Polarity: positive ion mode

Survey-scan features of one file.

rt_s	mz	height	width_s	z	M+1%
7	155.016	6.1e0	6	-	-
8	149.956	9.9e0	8	-	-
8	109.972	8.1e0	8	-	-
9	161.979	1.3e1	5	-	-
9	293.901	1.0e1	8	-	-
11	135.974	1.0e1	5	-	-
11	195.926	6.1e0	6	-	-
11	278.915	5.1e0	6	-	-
12	138.982	2.2e1	10	-	-
12	116.958	1.3e1	18	-	-
13	152.981	3.0e0	8	-	-
14	142.968	7.8e0	8	-	-
14	256.872	7.1e0	10	-	-
15	140.959	2.2e1	27	-	-
15	306.904	8.1e0	10	-	-
15	127.973	6.1e0	5	-	-
15	101.100	4.1e0	9	-	-
16	117.943	1.4e1	13	-	-
16	102.972	1.2e1	9	-	-
16	354.844	4.1e0	10	-	-
17	135.951	4.1e0	8	-	-
18	159.970	6.1e0	7	-	-
19	100.971	1.4e1	15	-	-
19	112.966	1.0e1	9	-	-
19	301.868	9.1e0	8	-	-
20	298.866	1.1e1	6	-	-
20	221.100	1.0e1	6	-	-
21	149.964	8.1e0	9	-	-
22	113.971	2.0e1	10	-	-
22	300.880	1.2e1	9	-	-
22	195.922	1.2e1	15	-	-
22	304.868	1.2e1	15	-	-
23	281.068	1.9e1	5	-	-
23	407.781	8.1e0	14	-	-
23	179.079	7.1e0	10	-	-
24	493.766	5.1e0	9	-	-
27	126.977	1.1e1	9	-	-
28	182.969	2.1e1	10	-	-
28	405.766	9.1e0	9	-	-
28	135.973	8.1e0	11	-	-
28	101.014	6.1e0	9	-	-
30	147.961	2.3e1	18	-	-
30	161.981	1.3e1	16	-	-
30	378.846	7.1e0	14	-	-
31	113.945	1.0e1	12	-	-
31	403.841	5.1e0	10	-	-
31	268.916	4.5e0	10	-	-
32	185.997	1.5e1	16	-	-
32	126.973	7.1e0	11	-	-
33	635.641	4.1e0	6	-	-
34	138.981	1.6e1	12	-	-
34	300.874	1.2e1	10	-	-
34	211.447	5.1e0	6	-	-
35	140.958	1.7e1	11	-	-
35	100.967	1.7e1	9	-	-
36	281.066	2.0e1	9	-	-
36	109.972	1.0e1	6	-	-
36	156.973	8.1e0	14	-	-
37	223.073	1.5e1	14	-	-
37	283.066	6.1e0	8	-	-
38	114.962	2.3e1	9	-	-
38	137.972	2.3e1	31	-	-
38	252.877	6.1e0	5	-	-
39	103.968	1.6e1	21	-	-
40	113.969	1.4e1	13	-	-
47	678.822	2.4e1	5	-	-
56	113.005	1.7e1	4	-	-
58	101.027	2.0e1	4	-	-
59	204.095	2.2e1	6	-	-
59	905.055	1.8e1	6	-	-
61	513.059	1.9e1	8	-	-
61	647.977	1.5e1	8	-	-
61	224.085	1.3e1	7	-	-
62	304.167	1.9e1	10	-	-
62	441.038	1.8e1	5	-	-
63	371.027	2.0e1	8	-	-
63	231.001	1.8e1	12	-	-
63	360.107	1.5e1	8	-	-
63	154.006	1.4e1	8	-	-
65	366.997	2.2e1	16	-	-
65	400.010	2.2e1	7	-	-
66	542.922	1.1e1	6	-	-
67	332.946	2.1e1	7	-	-
67	409.009	1.7e1	10	-	-
67	448.865	1.6e1	7	-	-
67	186.990	1.2e1	8	-	-
68	594.080	2.1e1	7	-	-
68	115.972	1.9e1	4	-	-
68	585.890	1.9e1	10	-	-
68	584.899	1.8e1	6	-	-
68	450.868	1.8e1	10	-	-
68	390.008	1.8e1	7	-	-
68	577.915	1.3e1	7	-	-
69	334.950	2.4e1	7	-	-
69	395.004	2.4e1	6	-	-
69	629.007	2.2e1	9	-	-
69	383.002	1.9e1	8	-	-
69	654.956	1.8e1	4	-	-
69	704.061	1.7e1	7	-	-
69	250.982	1.6e1	9	-	-
